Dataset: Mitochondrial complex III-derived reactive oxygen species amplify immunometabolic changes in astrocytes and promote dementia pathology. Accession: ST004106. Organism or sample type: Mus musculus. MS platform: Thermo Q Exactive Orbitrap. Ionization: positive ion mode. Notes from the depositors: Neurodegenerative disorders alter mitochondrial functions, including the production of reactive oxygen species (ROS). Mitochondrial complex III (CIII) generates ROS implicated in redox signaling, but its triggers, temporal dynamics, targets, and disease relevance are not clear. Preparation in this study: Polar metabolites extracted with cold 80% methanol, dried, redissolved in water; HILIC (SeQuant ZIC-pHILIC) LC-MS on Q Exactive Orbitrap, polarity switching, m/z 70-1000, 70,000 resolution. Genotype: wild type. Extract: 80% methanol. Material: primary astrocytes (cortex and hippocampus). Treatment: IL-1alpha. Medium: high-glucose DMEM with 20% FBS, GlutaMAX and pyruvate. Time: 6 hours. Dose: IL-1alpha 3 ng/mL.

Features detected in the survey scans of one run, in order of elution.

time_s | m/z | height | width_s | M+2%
608 | 662.220 | 9.8e4 | 6 | -
608 | 172.096 | 6.7e4 | 24 | -
608 | 158.029 | 6.1e4 | 13 | -
608 | 281.037 | 5.6e4 | 11 | -
609 | 82.052 | 2.4e5 | 8 | -
609 | 331.605 | 1.4e5 | 12 | -
609 | 362.154 | 1.3e5 | 12 | -
609 | 782.566 | 9.3e4 | 13 | -
609 | 369.061 | 6.6e4 | 13 | -
609 | 355.097 | 6.6e4 | 10 | -
609 | 127.050 | 5.3e4 | 24 | -
609 | 808.582 | 5.2e4 | 18 | -
609 | 159.112 | 5.2e4 | 11 | -
609 | 179.056 | 5.1e4 | 13 | -
609 | 291.103 | 4.5e4 | 8 | -
609 | 120.048 | 3.4e4 | 14 | -
611 | 175.119 | 3.2e5 | 19 | -
611 | 760.583 | 2.8e5 | 24 | 18
611 | 170.092 | 2.6e5 | 19 | -
611 | 194.032 | 2.1e5 | 14 | -
611 | 177.123 | 2.0e5 | 17 | -
611 | 250.050 | 1.5e5 | 17 | -
611 | 418.121 | 1.4e5 | 11 | -
611 | 146.081 | 1.4e5 | 16 | -
611 | 140.068 | 1.4e5 | 20 | -
611 | 262.077 | 1.4e5 | 16 | -
611 | 383.115 | 1.3e5 | 7 | -
611 | 196.004 | 1.2e5 | 16 | -
611 | 269.039 | 1.2e5 | 10 | -
611 | 182.081 | 1.1e5 | 19 | -
611 | 274.012 | 1.0e5 | 16 | -
611 | 488.177 | 9.6e4 | 10 | -
611 | 218.113 | 9.6e4 | 13 | -
611 | 810.598 | 9.4e4 | 17 | -
611 | 272.108 | 9.3e4 | 12 | -
611 | 115.086 | 9.3e4 | 32 | -
611 | 333.114 | 8.9e4 | 7 | -
611 | 219.026 | 8.7e4 | 7 | -
611 | 111.068 | 8.5e4 | 7 | -
611 | 788.613 | 7.5e4 | 13 | -
611 | 236.072 | 7.2e4 | 13 | -
611 | 93.045 | 7.1e4 | 8 | -
611 | 201.054 | 6.8e4 | 16 | -
611 | 326.595 | 6.4e4 | 6 | -
611 | 500.111 | 5.9e4 | 11 | -
611 | 472.150 | 5.6e4 | 7 | -
611 | 363.124 | 5.4e4 | 8 | -
611 | 503.163 | 5.1e4 | 7 | -
611 | 231.082 | 5.1e4 | 8 | -
611 | 523.144 | 5.0e4 | 8 | -
611 | 232.066 | 4.8e4 | 10 | -
611 | 228.232 | 4.0e4 | 18 | -
611 | 120.091 | 4.0e4 | 17 | -
612 | 147.112 | 2.6e5 | 17 | -
612 | 272.017 | 2.5e5 | 19 | -
612 | 213.071 | 2.1e5 | 17 | -
612 | 407.075 | 2.0e5 | 12 | -
612 | 90.057 | 2.0e5 | 12 | -
612 | 406.131 | 1.6e5 | 14 | -
612 | 389.098 | 1.3e5 | 10 | -
612 | 238.067 | 1.3e5 | 21 | -
612 | 228.082 | 1.1e5 | 18 | -
612 | 734.567 | 1.1e5 | 20 | -
612 | 420.074 | 1.0e5 | 17 | -
612 | 389.047 | 8.3e4 | 13 | -
612 | 351.068 | 7.6e4 | 12 | -
612 | 732.552 | 5.1e4 | 14 | -
612 | 579.150 | 5.1e4 | 8 | -
612 | 406.078 | 4.6e4 | 11 | -
612 | 240.011 | 4.4e4 | 13 | -
613 | 196.063 | 3.4e5 | 11 | -
613 | 511.155 | 2.0e5 | 8 | -
613 | 164.067 | 1.5e5 | 14 | -
613 | 302.134 | 1.2e5 | 11 | -
613 | 322.106 | 1.0e5 | 8 | -
613 | 203.040 | 9.0e4 | 11 | -
613 | 202.107 | 6.0e4 | 13 | -
613 | 153.066 | 5.8e4 | 25 | -
613 | 207.028 | 5.7e4 | 9 | -
613 | 138.091 | 5.6e4 | 16 | -
613 | 703.572 | 4.7e4 | 11 | -
613 | 349.031 | 3.9e4 | 7 | -
613 | 170.081 | 3.9e4 | 19 | -
613 | 786.597 | 3.7e4 | 11 | -
614 | 96.044 | 2.7e5 | 56 | -
614 | 138.066 | 1.9e5 | 17 | -
614 | 72.081 | 1.5e5 | 26 | -
614 | 207.081 | 9.6e4 | 12 | -
614 | 151.053 | 8.4e4 | 9 | -
614 | 392.081 | 6.3e4 | 4 | -
614 | 184.097 | 5.8e4 | 19 | -
614 | 309.047 | 5.8e4 | 6 | -
614 | 172.152 | 5.0e4 | 37 | -
614 | 206.027 | 4.9e4 | 7 | -
614 | 163.071 | 4.2e4 | 9 | -
614 | 199.180 | 4.2e4 | 8 | -
614 | 443.123 | 4.0e4 | 8 | -
614 | 167.089 | 4.0e4 | 17 | -
614 | 390.064 | 3.1e4 | 6 | -
615 | 312.059 | 3.5e5 | 10 | 17
615 | 282.042 | 2.4e5 | 7 | -
615 | 287.065 | 1.5e5 | 10 | -
615 | 364.120 | 1.3e5 | 7 | -
615 | 321.015 | 7.9e4 | 10 | -
615 | 184.108 | 6.3e4 | 12 | -
615 | 168.065 | 6.2e4 | 22 | -
615 | 323.081 | 4.7e4 | 10 | -
615 | 218.045 | 4.5e4 | 5 | -
615 | 81.033 | 4.4e4 | 10 | -
615 | 169.133 | 3.9e4 | 10 | -
615 | 154.086 | 3.8e4 | 17 | -
615 | 158.117 | 3.7e4 | 12 | -
615 | 198.076 | 3.4e4 | 18 | -
615 | 108.068 | 3.3e4 | 18 | -
615 | 206.102 | 3.1e4 | 7 | -
617 | 171.112 | 2.7e5 | 29 | -
617 | 128.070 | 2.6e5 | 85 | -
617 | 214.049 | 2.6e5 | 12 | -
617 | 111.055 | 2.3e5 | 34 | -
617 | 350.035 | 1.9e5 | 7 | -
617 | 270.999 | 8.0e4 | 7 | -
617 | 338.992 | 7.4e4 | 7 | -
617 | 367.120 | 7.2e4 | 10 | -
617 | 307.025 | 7.1e4 | 11 | -
617 | 273.036 | 6.0e4 | 7 | -
617 | 111.091 | 5.3e4 | 26 | -
617 | 259.092 | 5.3e4 | 17 | -
617 | 151.086 | 5.2e4 | 28 | -
617 | 221.044 | 5.1e4 | 7 | -
617 | 118.090 | 4.6e4 | 5 | -
617 | 237.195 | 4.5e4 | 11 | -
617 | 235.053 | 4.4e4 | 6 | -
617 | 278.124 | 4.1e4 | 10 | -
617 | 186.034 | 4.0e4 | 14 | -
617 | 152.081 | 3.5e4 | 13 | -
617 | 324.115 | 3.3e4 | 5 | -
617 | 140.070 | 3.3e4 | 14 | -
618 | 241.015 | 3.2e5 | 7 | -
618 | 89.107 | 2.5e5 | 18 | -
618 | 262.997 | 1.3e5 | 7 | -
618 | 173.023 | 1.1e5 | 10 | -
618 | 467.136 | 7.9e4 | 12 | -
618 | 243.012 | 6.0e4 | 7 | -
618 | 267.049 | 5.7e4 | 5 | -
618 | 158.165 | 4.8e4 | 26 | -
618 | 140.107 | 4.3e4 | 22 | -
618 | 185.164 | 4.1e4 | 11 | -
618 | 109.076 | 4.0e4 | 10 | -
618 | 100.039 | 3.7e4 | 6 | -
618 | 195.122 | 3.5e4 | 6 | -
618 | 176.091 | 3.2e4 | 16 | -
618 | 166.107 | 3.1e4 | 24 | -
619 | 366.030 | 1.5e5 | 6 | -
619 | 230.186 | 1.1e5 | 9 | -
619 | 151.047 | 1.1e5 | 5 | -
619 | 153.991 | 9.1e4 | 6 | -
619 | 280.042 | 8.3e4 | 4 | -
619 | 188.004 | 6.3e4 | 6 | -
619 | 142.086 | 5.6e4 | 14 | -
619 | 365.104 | 5.6e4 | 18 | -
619 | 106.086 | 5.5e4 | 12 | -
619 | 376.068 | 5.5e4 | 6 | -
619 | 110.030 | 5.4e4 | 11 | -
619 | 129.102 | 3.6e4 | 10 | -
620 | 235.041 | 3.0e5 | 5 | -
620 | 349.117 | 2.6e5 | 9 | -
620 | 185.032 | 2.3e5 | 5 | -
620 | 278.065 | 2.2e5 | 6 | -
620 | 304.099 | 1.4e5 | 6 | -
620 | 382.024 | 1.3e5 | 6 | -
620 | 184.180 | 1.2e5 | 7 | -
620 | 312.116 | 1.2e5 | 5 | -
620 | 298.037 | 1.1e5 | 7 | -
620 | 144.077 | 9.1e4 | 8 | -
620 | 152.031 | 8.8e4 | 5 | -
620 | 294.060 | 7.9e4 | 6 | -
620 | 336.087 | 6.8e4 | 5 | -
620 | 122.071 | 6.5e4 | 9 | -
620 | 266.114 | 5.4e4 | 6 | -
620 | 245.080 | 5.2e4 | 6 | -
620 | 247.973 | 4.8e4 | 5 | -
620 | 168.102 | 4.1e4 | 9 | -
620 | 125.107 | 3.9e4 | 36 | -
620 | 111.024 | 3.8e4 | 11 | -
621 | 103.086 | 3.5e5 | 16 | -
621 | 169.985 | 2.9e5 | 7 | -
621 | 367.149 | 1.4e5 | 13 | -
621 | 219.097 | 1.1e5 | 8 | -
621 | 215.069 | 1.0e5 | 12 | -
621 | 214.090 | 9.8e4 | 6 | -
621 | 278.992 | 8.9e4 | 5 | -
621 | 111.026 | 8.7e4 | 11 | -
621 | 204.086 | 7.1e4 | 20 | -
621 | 251.123 | 7.0e4 | 13 | -
621 | 127.086 | 6.5e4 | 31 | -
621 | 273.018 | 6.0e4 | 4 | -
621 | 141.006 | 5.8e4 | 7 | -
621 | 507.039 | 5.8e4 | 4 | -
621 | 308.090 | 5.5e4 | 9 | -
621 | 265.084 | 4.2e4 | 6 | -
623 | 180.086 | 3.6e5 | 7 | -
623 | 302.070 | 3.1e5 | 5 | -
623 | 366.132 | 1.3e5 | 8 | -
623 | 380.111 | 1.2e5 | 8 | -
623 | 234.097 | 1.1e5 | 7 | -
623 | 145.049 | 1.0e5 | 6 | -
623 | 127.039 | 9.9e4 | 30 | -
623 | 149.071 | 9.6e4 | 26 | -
623 | 264.107 | 8.4e4 | 7 | -
623 | 197.007 | 7.4e4 | 8 | -
623 | 186.076 | 4.6e4 | 10 | -
624 | 397.044 | 1.2e5 | 6 | -
624 | 606.059 | 1.0e5 | 14 | -
624 | 79.449 | 9.4e4 | 22 | -
624 | 79.005 | 9.3e4 | 24 | -
624 | 549.063 | 9.3e4 | 5 | -
624 | 189.030 | 8.4e4 | 23 | -
624 | 85.052 | 7.9e4 | 6 | -
624 | 452.044 | 7.7e4 | 5 | -
624 | 712.566 | 7.6e4 | 5 | -
624 | 76.039 | 5.8e4 | 22 | -
624 | 164.070 | 4.7e4 | 12 | -
625 | 130.043 | 2.5e5 | 5 | -
625 | 344.040 | 2.4e5 | 24 | -
625 | 79.450 | 2.2e5 | 22 | -
625 | 117.066 | 2.1e5 | 17 | -
625 | 130.039 | 1.7e5 | 5 | -
625 | 872.074 | 1.5e5 | 20 | -
625 | 874.071 | 1.5e5 | 6 | -
625 | 266.020 | 1.5e5 | 15 | -
625 | 609.055 | 1.4e5 | 8 | -
625 | 147.099 | 1.2e5 | 5 | -
625 | 79.672 | 1.2e5 | 9 | -
625 | 557.052 | 1.2e5 | 5 | -
625 | 419.551 | 1.1e5 | 5 | -
625 | 79.227 | 1.1e5 | 24 | -
625 | 78.784 | 1.1e5 | 9 | -
625 | 420.001 | 1.1e5 | 6 | -
625 | 720.055 | 1.0e5 | 9 | -
625 | 169.044 | 9.3e4 | 7 | -
625 | 160.060 | 8.6e4 | 8 | -
625 | 337.050 | 8.5e4 | 8 | -
625 | 417.554 | 8.4e4 | 8 | -
625 | 124.076 | 7.9e4 | 30 | -
625 | 231.045 | 7.8e4 | 17 | -
626 | 124.039 | 2.7e5 | 457 | -
626 | 114.558 | 1.1e5 | 7 | -
626 | 523.034 | 1.0e5 | 8 | -
626 | 253.032 | 1.0e5 | 11 | -
626 | 708.073 | 9.5e4 | 6 | -
626 | 384.088 | 7.4e4 | 19 | -
626 | 82.065 | 7.3e4 | 13 | -
626 | 165.113 | 7.1e4 | 22 | -
626 | 234.040 | 3.4e4 | 6 | -
627 | 152.070 | 8.2e4 | 34 | -
629 | 503.049 | 3.2e5 | 9 | -
629 | 664.056 | 1.7e5 | 12 | -
629 | 648.052 | 1.5e5 | 5 | -
629 | 376.050 | 1.5e5 | 7 | -
629 | 523.047 | 1.4e5 | 9 | -
629 | 147.121 | 1.2e5 | 8 | -
629 | 626.078 | 1.1e5 | 7 | -
629 | 111.044 | 1.0e5 | 23 | -
629 | 420.014 | 6.2e4 | 17 | -
629 | 268.017 | 6.0e4 | 18 | -
629 | 789.070 | 5.3e4 | 11 | -
629 | 611.050 | 4.8e4 | 7 | -
629 | 366.548 | 3.9e4 | 7 | -
630 | 450.047 | 3.5e5 | 24 | -
630 | 658.065 | 3.3e5 | 20 | -
630 | 398.019 | 3.2e5 | 11 | 27
630 | 388.033 | 3.1e5 | 6 | -
630 | 147.091 | 2.7e5 | 7 | -
630 | 293.145 | 2.6e5 | 8 | -
630 | 447.051 | 2.3e5 | 5 | -
630 | 495.061 | 2.3e5 | 9 | -
630 | 445.053 | 2.3e5 | 5 | -
630 | 785.076 | 2.2e5 | 12 | -
630 | 190.118 | 2.2e5 | 14 | -
630 | 398.031 | 2.1e5 | 12 | -
630 | 773.073 | 2.0e5 | 6 | -
630 | 147.053 | 2.0e5 | 13 | -
630 | 127.019 | 1.7e5 | 8 | -
630 | 108.011 | 1.7e5 | 6 | -
630 | 147.129 | 1.7e5 | 12 | -
630 | 875.070 | 1.6e5 | 11 | -
630 | 147.055 | 1.5e5 | 8 | -
630 | 787.074 | 1.5e5 | 9 | -
630 | 74.023 | 1.5e5 | 11 | -
630 | 781.082 | 1.4e5 | 6 | -
630 | 339.047 | 1.4e5 | 9 | -
630 | 505.047 | 1.4e5 | 8 | -
630 | 147.109 | 1.2e5 | 8 | -
630 | 130.010 | 7.1e4 | 9 | -
630 | 387.536 | 7.1e4 | 8 | -
630 | 714.563 | 7.0e4 | 20 | -
630 | 183.033 | 6.8e4 | 21 | -
630 | 373.321 | 3.6e4 | 18 | -
631 | 127.021 | 2.5e5 | 13 | -
631 | 229.066 | 2.0e5 | 8 | -
631 | 85.052 | 1.9e5 | 11 | -
631 | 783.079 | 1.7e5 | 11 | -
631 | 142.050 | 1.0e5 | 35 | -
632 | 232.043 | 3.5e5 | 8 | -
632 | 152.983 | 3.3e5 | 28 | -
632 | 105.090 | 2.7e5 | 7 | -
632 | 154.979 | 2.6e5 | 24 | -
632 | 141.066 | 2.4e5 | 7 | -
632 | 85.028 | 2.1e5 | 7 | -
632 | 75.031 | 1.9e5 | 7 | -
632 | 871.076 | 1.7e5 | 11 | -
632 | 189.017 | 1.6e5 | 9 | -
632 | 210.072 | 1.2e5 | 8 | -
632 | 226.991 | 5.8e4 | 13 | -
633 | 185.032 | 3.1e5 | 7 | -
633 | 87.044 | 1.8e5 | 8 | -
633 | 876.068 | 1.4e5 | 19 | -
633 | 312.545 | 3.6e4 | 11 | -
633 | 364.550 | 3.6e4 | 15 | -
634 | 718.057 | 2.6e5 | 22 | -
634 | 184.030 | 2.3e5 | 39 | -
634 | 656.067 | 2.2e5 | 12 | -
634 | 662.059 | 2.2e5 | 24 | -
634 | 873.073 | 1.9e5 | 15 | -
634 | 172.073 | 1.8e5 | 11 | -
634 | 166.097 | 1.4e5 | 361 | -
634 | 315.114 | 1.3e5 | 11 | -
634 | 138.067 | 5.8e4 | 8 | -
634 | 133.075 | 4.5e4 | 9 | -
634 | 718.023 | 4.0e4 | 12 | -
636 | 605.060 | 3.5e5 | 6 | -
636 | 274.091 | 3.5e5 | 15 | -
636 | 550.061 | 3.4e5 | 21 | -
636 | 292.102 | 3.2e5 | 12 | -
636 | 389.056 | 3.2e5 | 21 | -
636 | 169.985 | 3.1e5 | 11 | -
636 | 79.228 | 3.0e5 | 22 | -
636 | 607.057 | 2.8e5 | 19 | -
636 | 151.047 | 2.6e5 | 7 | -
636 | 79.006 | 2.4e5 | 22 | -
636 | 556.052 | 2.4e5 | 9 | -
636 | 112.039 | 2.1e5 | 17 | -
636 | 289.040 | 1.9e5 | 14 | -
636 | 723.049 | 1.7e5 | 5 | -
636 | 341.044 | 1.3e5 | 18 | -
636 | 201.015 | 1.2e5 | 13 | -
636 | 294.987 | 1.1e5 | 9 | -
636 | 139.050 | 9.6e4 | 18 | -
636 | 246.976 | 7.1e4 | 21 | -
636 | 79.671 | 5.3e4 | 19 | -
636 | 323.181 | 4.2e4 | 8 | -
636 | 78.783 | 4.2e4 | 17 | -
637 | 86.060 | 2.7e5 | 14 | -
637 | 110.060 | 2.5e5 | 60 | -
637 | 80.049 | 8.1e4 | 13 | -
639 | 333.085 | 7.8e4 | 26 | -
639 | 452.044 | 6.6e4 | 10 | -
639 | 127.039 | 6.1e4 | 13 | -
640 | 143.049 | 1.6e5 | 7 | -
640 | 105.074 | 9.7e4 | 6 | -
640 | 878.066 | 6.4e4 | 5 | -
640 | 172.990 | 5.0e4 | 12 | -
640 | 135.055 | 4.5e4 | 14 | -
640 | 153.983 | 4.2e4 | 8 | -
642 | 149.077 | 7.0e4 | 13 | -
642 | 116.143 | 6.1e4 | 10 | -
642 | 158.096 | 6.0e4 | 11 | -
642 | 81.033 | 4.8e4 | 7 | -
643 | 131.047 | 2.2e5 | 7 | -
643 | 148.096 | 9.3e4 | 35 | -
643 | 181.162 | 5.6e4 | 6 | -
643 | 161.071 | 4.5e4 | 8 | -
643 | 168.051 | 4.4e4 | 7 | -
643 | 134.081 | 4.3e4 | 13 | -
643 | 170.993 | 4.2e4 | 10 | -
643 | 140.034 | 4.2e4 | 8 | -
643 | 130.011 | 4.1e4 | 7 | -
643 | 720.019 | 4.0e4 | 10 | -
645 | 198.965 | 1.4e5 | 12 | -
645 | 167.081 | 7.4e4 | 40 | -
645 | 546.027 | 6.7e4 | 8 | -
645 | 288.118 | 5.4e4 | 16 | -
645 | 258.117 | 5.2e4 | 12 | -
645 | 289.929 | 4.9e4 | 12 | -
645 | 227.069 | 3.5e4 | 11 | -
646 | 686.097 | 3.3e5 | 11 | -
646 | 675.101 | 1.8e5 | 11 | -
646 | 233.113 | 1.6e5 | 23 | -
646 | 168.043 | 1.4e5 | 10 | -
646 | 116.034 | 1.3e5 | 12 | -
646 | 73.789 | 1.2e5 | 12 | -
646 | 542.068 | 1.1e5 | 12 | -
646 | 200.962 | 1.1e5 | 14 | -
646 | 364.059 | 9.5e4 | 8 | -
646 | 141.006 | 6.9e4 | 14 | -
646 | 325.112 | 6.8e4 | 13 | -
646 | 686.591 | 6.5e4 | 5 | -
646 | 157.060 | 6.5e4 | 7 | -
646 | 192.065 | 6.4e4 | 10 | -
646 | 82.048 | 5.4e4 | 14 | -
